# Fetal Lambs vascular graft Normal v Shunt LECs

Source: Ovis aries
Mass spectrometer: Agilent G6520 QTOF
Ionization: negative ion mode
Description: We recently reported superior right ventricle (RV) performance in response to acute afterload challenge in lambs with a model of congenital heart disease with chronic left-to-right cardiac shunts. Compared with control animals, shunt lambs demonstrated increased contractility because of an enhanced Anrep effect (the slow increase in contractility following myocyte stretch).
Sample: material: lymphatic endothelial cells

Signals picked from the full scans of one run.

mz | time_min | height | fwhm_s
176.989 | 10.14 | 6.3e2 | 6
115.045 | 10.14 | 5.7e2 | 9
178.975 | 10.14 | 5.7e2 | 6
130.096 | 10.14 | 5.6e2 | 5
125.049 | 10.16 | 1.4e3 | 6
155.955 | 10.16 | 4.6e2 | 9
129.098 | 10.18 | 1.8e3 | 9
176.052 | 10.18 | 1.5e3 | 9
121.035 | 10.18 | 1.2e3 | 6
185.160 | 10.18 | 7.6e2 | 6
116.968 | 10.29 | 2.0e3 | 7
232.932 | 10.29 | 1.5e3 | 7
177.049 | 10.29 | 6.9e2 | 7
98.957 | 10.34 | 8.1e2 | 7
127.005 | 10.34 | 5.4e2 | 7
146.995 | 10.36 | 7.7e2 | 7
115.046 | 10.36 | 7.5e2 | 7
141.022 | 10.38 | 2.2e3 | 7
254.967 | 10.38 | 4.6e2 | 5
59.014 | 10.44 | 9.8e2 | 4
176.051 | 10.54 | 1.3e3 | 22
125.048 | 10.54 | 1.0e3 | 22
119.027 | 10.56 | 8.5e2 | 25
115.081 | 10.58 | 1.5e3 | 22
161.015 | 10.58 | 8.2e2 | 12
162.971 | 10.58 | 6.4e2 | 4
121.035 | 10.59 | 1.2e3 | 23
232.932 | 10.61 | 1.6e3 | 17
173.964 | 10.61 | 6.9e2 | 15
94.986 | 10.61 | 5.7e2 | 8
136.942 | 10.66 | 1.2e3 | 16
98.957 | 10.66 | 1.0e3 | 23
116.076 | 10.66 | 8.3e2 | 17
388.819 | 10.66 | 7.0e2 | 13
204.921 | 10.66 | 6.3e2 | 9
330.987 | 10.69 | 4.8e2 | 10
164.985 | 10.69 | 4.4e2 | 8
227.209 | 10.71 | 1.3e3 | 8
135.976 | 10.71 | 1.2e3 | 13
256.244 | 10.73 | 1.1e3 | 8
156.956 | 10.74 | 8.4e2 | 16
129.061 | 10.74 | 5.2e2 | 23
121.028 | 10.78 | 9.7e2 | 7
61.991 | 10.78 | 4.4e2 | 7
59.018 | 10.79 | 1.7e3 | 14
163.031 | 10.79 | 1.7e3 | 9
158.133 | 10.79 | 8.4e2 | 8
352.866 | 10.83 | 5.5e2 | 9
163.020 | 10.86 | 1.6e3 | 8
138.941 | 10.86 | 7.8e2 | 7
158.124 | 10.86 | 6.8e2 | 7
101.026 | 10.86 | 6.8e2 | 13
115.038 | 10.86 | 5.2e2 | 8
98.952 | 10.88 | 1.2e3 | 7
280.972 | 10.89 | 8.0e2 | 7
174.954 | 10.89 | 7.4e2 | 7
232.912 | 10.93 | 8.8e2 | 11
136.944 | 10.94 | 9.7e2 | 8
233.037 | 10.96 | 1.2e3 | 11
212.950 | 10.96 | 1.0e3 | 19
152.029 | 10.96 | 6.5e2 | 20
98.950 | 10.98 | 1.6e3 | 10
119.027 | 11.01 | 7.0e2 | 8
185.145 | 11.03 | 5.0e2 | 11
271.074 | 11.03 | 4.3e2 | 13
173.950 | 11.06 | 7.6e2 | 11
213.179 | 11.06 | 6.0e2 | 19
142.017 | 11.06 | 5.4e2 | 8
125.040 | 11.06 | 5.2e2 | 34
143.104 | 11.08 | 2.2e3 | 61
121.026 | 11.08 | 1.4e3 | 20
158.121 | 11.08 | 7.4e2 | 56
249.964 | 11.08 | 6.8e2 | 12
199.163 | 11.09 | 1.2e3 | 36
146.983 | 11.09 | 7.0e2 | 9
155.942 | 11.09 | 4.7e2 | 16
194.932 | 11.12 | 1.3e3 | 15
134.969 | 11.12 | 1.3e3 | 80
247.054 | 11.12 | 8.3e2 | 9
244.898 | 11.12 | 6.0e2 | 6
176.925 | 11.12 | 5.8e2 | 9
227.192 | 11.14 | 1.3e3 | 19
278.918 | 11.14 | 1.2e3 | 20
310.865 | 11.14 | 1.0e3 | 15
280.970 | 11.14 | 8.6e2 | 7
246.891 | 11.14 | 6.6e2 | 10
386.798 | 11.14 | 5.1e2 | 5
156.949 | 11.16 | 1.7e3 | 38
164.973 | 11.16 | 1.2e3 | 9
284.257 | 11.16 | 6.6e2 | 17
330.965 | 11.17 | 6.9e2 | 12
193.046 | 11.17 | 6.2e2 | 12
174.954 | 11.17 | 5.3e2 | 17
380.959 | 11.17 | 4.2e2 | 10
246.969 | 11.21 | 1.0e3 | 10
241.207 | 11.21 | 8.1e2 | 5
115.073 | 11.22 | 1.2e3 | 50
227.196 | 11.22 | 1.0e3 | 13
384.876 | 11.22 | 9.0e2 | 30
119.029 | 11.26 | 7.2e2 | 8
185.151 | 11.26 | 5.8e2 | 12
233.038 | 11.27 | 1.1e3 | 18
142.023 | 11.27 | 7.4e2 | 8
280.971 | 11.27 | 7.2e2 | 15
354.842 | 11.27 | 5.5e2 | 13
376.891 | 11.31 | 6.3e2 | 45
189.057 | 11.31 | 6.0e2 | 21
272.950 | 11.31 | 4.9e2 | 11
129.088 | 11.32 | 1.7e3 | 92
246.972 | 11.32 | 1.4e3 | 11
138.016 | 11.32 | 7.9e2 | 27
318.911 | 11.32 | 7.7e2 | 27
112.982 | 11.32 | 6.5e2 | 42
295.893 | 11.32 | 6.0e2 | 17
235.172 | 11.34 | 7.2e2 | 22
450.804 | 11.34 | 4.0e2 | 6
135.967 | 11.36 | 1.2e3 | 73
284.253 | 11.36 | 8.3e2 | 5
193.046 | 11.36 | 6.1e2 | 6
204.906 | 11.37 | 1.9e3 | 66
256.917 | 11.37 | 1.1e3 | 14
176.037 | 11.37 | 1.0e3 | 9
286.883 | 11.37 | 7.4e2 | 6
82.974 | 11.37 | 6.9e2 | 16
213.175 | 11.37 | 4.4e2 | 5
380.957 | 11.37 | 4.3e2 | 19
138.939 | 11.39 | 1.7e3 | 93
232.951 | 11.39 | 1.1e3 | 9
184.943 | 11.39 | 7.0e2 | 21
185.146 | 11.39 | 6.9e2 | 10
434.834 | 11.39 | 6.6e2 | 12
376.887 | 11.39 | 5.7e2 | 9
208.062 | 11.39 | 4.6e2 | 15
268.913 | 11.39 | 4.6e2 | 20
164.972 | 11.41 | 1.4e3 | 53
256.914 | 11.41 | 1.2e3 | 8
350.852 | 11.41 | 1.2e3 | 31
352.847 | 11.41 | 1.1e3 | 19
310.917 | 11.41 | 1.1e3 | 32
612.765 | 11.41 | 9.0e2 | 30
99.003 | 11.41 | 5.9e2 | 8
540.784 | 11.41 | 4.2e2 | 6
562.771 | 11.41 | 4.2e2 | 15
180.996 | 11.42 | 1.3e3 | 15
121.026 | 11.42 | 1.3e3 | 61
194.932 | 11.42 | 1.1e3 | 12
247.051 | 11.42 | 6.8e2 | 16
347.868 | 11.42 | 5.5e2 | 11
152.028 | 11.42 | 4.9e2 | 7
440.838 | 11.44 | 1.9e3 | 43
136.933 | 11.44 | 1.2e3 | 84
173.954 | 11.44 | 6.4e2 | 18
386.812 | 11.44 | 4.6e2 | 5
270.931 | 11.46 | 1.7e3 | 51
232.958 | 11.46 | 1.2e3 | 5
328.876 | 11.46 | 6.7e2 | 28
138.014 | 11.46 | 5.3e2 | 8
255.010 | 11.46 | 4.8e2 | 7
166.047 | 11.46 | 4.1e2 | 12
116.069 | 11.47 | 8.8e2 | 97
546.797 | 11.47 | 5.5e2 | 8
189.936 | 11.49 | 8.3e2 | 10
318.905 | 11.49 | 6.5e2 | 16
119.028 | 11.51 | 8.0e2 | 9
204.962 | 11.52 | 1.9e3 | 48
246.972 | 11.52 | 1.3e3 | 23
506.808 | 11.52 | 1.2e3 | 36
246.891 | 11.52 | 1.1e3 | 9
193.048 | 11.52 | 6.4e2 | 13
362.874 | 11.52 | 6.1e2 | 22
249.966 | 11.52 | 5.4e2 | 20
288.884 | 11.52 | 4.2e2 | 15
184.942 | 11.56 | 6.0e2 | 8
129.052 | 11.56 | 5.5e2 | 7
256.916 | 11.57 | 1.3e3 | 22
165.031 | 11.57 | 6.4e2 | 8
824.681 | 11.57 | 5.0e2 | 32
295.896 | 11.57 | 4.9e2 | 5
194.932 | 11.59 | 1.1e3 | 19
190.947 | 11.61 | 1.6e3 | 51
232.954 | 11.61 | 1.2e3 | 8
286.888 | 11.61 | 1.0e3 | 23
94.979 | 11.61 | 9.8e2 | 46
244.895 | 11.61 | 8.3e2 | 24
272.943 | 11.61 | 4.1e2 | 6
198.958 | 11.62 | 1.6e3 | 54
416.822 | 11.62 | 7.2e2 | 32
285.088 | 11.62 | 6.0e2 | 28
174.949 | 11.66 | 7.4e2 | 10
546.796 | 11.66 | 6.9e2 | 20
156.949 | 11.67 | 1.8e3 | 24
241.208 | 11.67 | 8.8e2 | 6
296.910 | 11.67 | 5.9e2 | 5
208.063 | 11.67 | 5.2e2 | 18
295.900 | 11.67 | 4.5e2 | 17
232.950 | 11.71 | 1.0e3 | 18
181.000 | 11.72 | 1.4e3 | 25
201.019 | 11.72 | 9.4e2 | 34
130.989 | 11.72 | 7.2e2 | 39
262.913 | 11.72 | 5.1e2 | 7
433.276 | 11.72 | 4.4e2 | 8
434.837 | 11.74 | 6.6e2 | 11
235.172 | 11.76 | 9.7e2 | 49
129.053 | 11.76 | 6.3e2 | 10
99.004 | 11.76 | 5.7e2 | 9
130.085 | 11.76 | 5.5e2 | 17
288.882 | 11.76 | 5.3e2 | 10
249.963 | 11.76 | 5.3e2 | 8
119.020 | 11.76 | 5.2e2 | 8
227.193 | 11.77 | 1.3e3 | 49
310.865 | 11.77 | 1.2e3 | 32
506.805 | 11.77 | 9.1e2 | 7
244.899 | 11.77 | 9.1e2 | 12
144.061 | 11.77 | 5.7e2 | 11
98.950 | 11.79 | 1.8e3 | 76
152.030 | 11.79 | 7.6e2 | 19
189.936 | 11.79 | 6.5e2 | 10
193.045 | 11.81 | 6.6e2 | 4
184.941 | 11.81 | 4.5e2 | 5
171.095 | 11.82 | 4.8e2 | 5
256.228 | 11.84 | 1.2e3 | 59
241.206 | 11.84 | 7.7e2 | 15
174.952 | 11.84 | 6.3e2 | 12
354.839 | 11.84 | 6.0e2 | 14
254.951 | 11.86 | 8.0e2 | 31
222.917 | 11.86 | 5.4e2 | 16
115.073 | 11.87 | 1.1e3 | 42
330.964 | 11.87 | 6.4e2 | 14
119.017 | 11.87 | 5.2e2 | 11
247.048 | 11.96 | 7.7e2 | 16
280.970 | 11.96 | 5.6e2 | 13
265.140 | 11.97 | 6.1e2 | 19
199.162 | 11.99 | 1.2e3 | 44
99.001 | 11.99 | 5.4e2 | 20
285.085 | 12.06 | 5.9e2 | 10
213.174 | 12.06 | 4.6e2 | 9
249.959 | 12.07 | 4.4e2 | 15
204.962 | 12.09 | 1.3e3 | 7
156.949 | 12.11 | 1.1e3 | 12
255.015 | 12.11 | 4.8e2 | 9
194.929 | 12.12 | 1.2e3 | 6
310.915 | 12.12 | 7.4e2 | 8
265.138 | 12.12 | 5.4e2 | 24
142.014 | 12.12 | 5.0e2 | 10
155.941 | 12.12 | 4.3e2 | 15
138.015 | 12.14 | 7.2e2 | 31
440.840 | 12.14 | 7.0e2 | 7
159.008 | 12.14 | 4.6e2 | 17
201.014 | 12.16 | 7.7e2 | 4
195.041 | 12.16 | 7.4e2 | 7
174.953 | 12.16 | 5.2e2 | 11
152.029 | 12.16 | 4.5e2 | 11
135.967 | 12.17 | 1.2e3 | 27
143.103 | 12.19 | 1.5e3 | 16
233.036 | 12.19 | 1.2e3 | 61
244.895 | 12.19 | 7.0e2 | 15
173.952 | 12.19 | 6.7e2 | 28
142.044 | 12.19 | 5.7e2 | 10
129.053 | 12.19 | 5.2e2 | 11
286.891 | 12.21 | 5.1e2 | 12
193.046 | 12.21 | 4.7e2 | 22
176.038 | 12.24 | 1.1e3 | 23
158.124 | 12.24 | 8.1e2 | 15
82.972 | 12.24 | 5.1e2 | 10
174.949 | 12.26 | 7.6e2 | 9
204.904 | 12.29 | 1.8e3 | 24
162.956 | 12.31 | 1.4e3 | 11
130.085 | 12.39 | 4.3e2 | 7
129.090 | 12.41 | 1.5e3 | 8
256.227 | 12.41 | 8.0e2 | 6
310.869 | 12.41 | 7.8e2 | 6
213.177 | 12.41 | 6.8e2 | 9
350.853 | 12.41 | 6.7e2 | 6
380.962 | 12.41 | 4.8e2 | 8
159.008 | 12.41 | 4.1e2 | 9
194.931 | 12.42 | 1.1e3 | 5
155.942 | 12.42 | 5.0e2 | 17
171.135 | 12.44 | 1.7e3 | 6
235.173 | 12.44 | 1.1e3 | 8
241.209 | 12.46 | 5.3e2 | 8
82.975 | 12.46 | 4.6e2 | 6
176.991 | 12.52 | 1.7e3 | 16
135.979 | 12.54 | 1.0e3 | 16
433.309 | 12.54 | 6.6e2 | 9
98.958 | 12.59 | 1.0e3 | 30
350.878 | 12.62 | 5.6e2 | 9
284.280 | 12.62 | 4.7e2 | 9
233.059 | 12.64 | 1.1e3 | 11
116.079 | 12.64 | 9.2e2 | 23
173.968 | 12.64 | 6.1e2 | 5
199.179 | 12.66 | 1.2e3 | 10
201.035 | 12.66 | 8.1e2 | 7
129.062 | 12.66 | 7.6e2 | 11
138.951 | 12.69 | 1.3e3 | 9
156.959 | 12.71 | 8.1e2 | 23
152.045 | 12.71 | 5.1e2 | 8
256.249 | 12.74 | 9.5e2 | 14
265.161 | 12.74 | 5.4e2 | 16
129.098 | 12.77 | 1.5e3 | 22
241.230 | 12.77 | 9.6e2 | 12
82.978 | 12.77 | 4.6e2 | 6
283.274 | 12.84 | 2.1e3 | 9
199.178 | 12.84 | 8.6e2 | 7
115.082 | 12.89 | 9.2e2 | 12
173.967 | 12.91 | 8.0e2 | 7
198.969 | 12.91 | 6.6e2 | 10
173.954 | 12.92 | 9.1e2 | 9
285.089 | 12.94 | 6.0e2 | 11
433.278 | 12.94 | 5.9e2 | 9
330.971 | 12.94 | 4.6e2 | 10
130.999 | 12.97 | 4.6e2 | 7
59.014 | 12.99 | 1.5e3 | 14
228.924 | 12.99 | 1.3e3 | 8
194.931 | 12.99 | 1.1e3 | 9
98.949 | 12.99 | 1.0e3 | 8
61.988 | 12.99 | 4.2e2 | 11
116.959 | 13.02 | 2.0e3 | 9
138.018 | 13.02 | 7.6e2 | 7
241.210 | 13.02 | 6.2e2 | 10
136.933 | 13.04 | 1.5e3 | 8
129.089 | 13.04 | 1.1e3 | 8
115.071 | 13.04 | 9.1e2 | 6
292.880 | 13.06 | 6.1e2 | 9
59.019 | 13.11 | 1.5e3 | 6
121.036 | 13.11 | 1.1e3 | 6
98.958 | 13.11 | 7.7e2 | 6
156.958 | 13.12 | 7.3e2 | 6
136.945 | 13.14 | 1.6e3 | 6
199.179 | 13.14 | 9.3e2 | 6
116.070 | 13.19 | 9.1e2 | 19
204.909 | 13.21 | 1.5e3 | 12
156.945 | 13.21 | 8.4e2 | 11
135.968 | 13.21 | 8.2e2 | 6
174.951 | 13.21 | 8.1e2 | 12
129.052 | 13.21 | 5.8e2 | 21
247.051 | 13.21 | 5.7e2 | 9
352.843 | 13.21 | 5.6e2 | 15
141.014 | 13.22 | 2.0e3 | 11
176.042 | 13.22 | 1.1e3 | 11
121.027 | 13.22 | 9.1e2 | 10
155.944 | 13.22 | 8.7e2 | 9
136.933 | 13.31 | 1.7e3 | 23
171.134 | 13.31 | 1.4e3 | 23
115.037 | 13.34 | 4.9e2 | 13
159.009 | 13.36 | 4.9e2 | 10
138.938 | 13.41 | 1.2e3 | 23
433.277 | 13.41 | 9.3e2 | 11
173.951 | 13.41 | 8.2e2 | 8
134.967 | 13.41 | 5.1e2 | 8
177.036 | 13.44 | 6.0e2 | 12
180.988 | 13.44 | 4.1e2 | 13
143.104 | 13.46 | 1.8e3 | 23
258.911 | 13.47 | 5.5e2 | 12
121.027 | 13.51 | 1.3e3 | 6
241.208 | 13.51 | 6.3e2 | 11
138.017 | 13.51 | 6.2e2 | 23
249.966 | 13.51 | 4.3e2 | 8
98.961 | 13.64 | 4.2e2 | 6
584.041 | 13.66 | 1.9e3 | 6
564.064 | 13.66 | 1.7e3 | 6
171.148 | 13.66 | 1.6e3 | 6
426.042 | 13.66 | 1.5e3 | 6
994.705 | 13.66 | 1.0e3 | 5
138.949 | 13.66 | 6.5e2 | 6
408.030 | 13.67 | 2.2e3 | 6
722.069 | 13.67 | 1.4e3 | 6
728.078 | 13.67 | 7.8e2 | 6
644.059 | 13.67 | 5.5e2 | 6
59.020 | 13.67 | 5.0e2 | 6
600.020 | 13.67 | 4.6e2 | 5
665.135 | 13.69 | 1.2e3 | 6
116.968 | 13.69 | 1.0e3 | 6
173.966 | 13.69 | 8.5e2 | 4
416.292 | 13.69 | 5.0e2 | 5
138.028 | 13.69 | 5.0e2 | 6
143.117 | 13.71 | 1.5e3 | 6
543.083 | 13.71 | 1.1e3 | 6
227.215 | 13.71 | 7.7e2 | 6
129.064 | 13.71 | 4.2e2 | 5
136.956 | 13.92 | 2.3e3 | 9
199.197 | 13.92 | 1.0e3 | 9
122.975 | 14.01 | 2.2e3 | 25
155.955 | 14.01 | 1.1e3 | 14
138.949 | 14.01 | 1.0e3 | 14
306.091 | 14.01 | 5.9e2 | 11
173.968 | 14.02 | 1.3e3 | 7
115.082 | 14.02 | 1.0e3 | 11
284.284 | 14.02 | 6.6e2 | 6
581.395 | 14.02 | 6.2e2 | 14
159.026 | 14.02 | 4.6e2 | 8
272.899 | 14.06 | 5.5e2 | 8
138.028 | 14.06 | 4.4e2 | 7
194.917 | 14.07 | 1.5e3 | 6
174.966 | 14.07 | 1.1e3 | 14
176.057 | 14.07 | 1.0e3 | 7
158.136 | 14.07 | 6.6e2 | 12
433.314 | 14.09 | 1.1e3 | 11
227.214 | 14.09 | 1.0e3 | 14
235.195 | 14.09 | 6.7e2 | 13
241.231 | 14.09 | 6.7e2 | 8
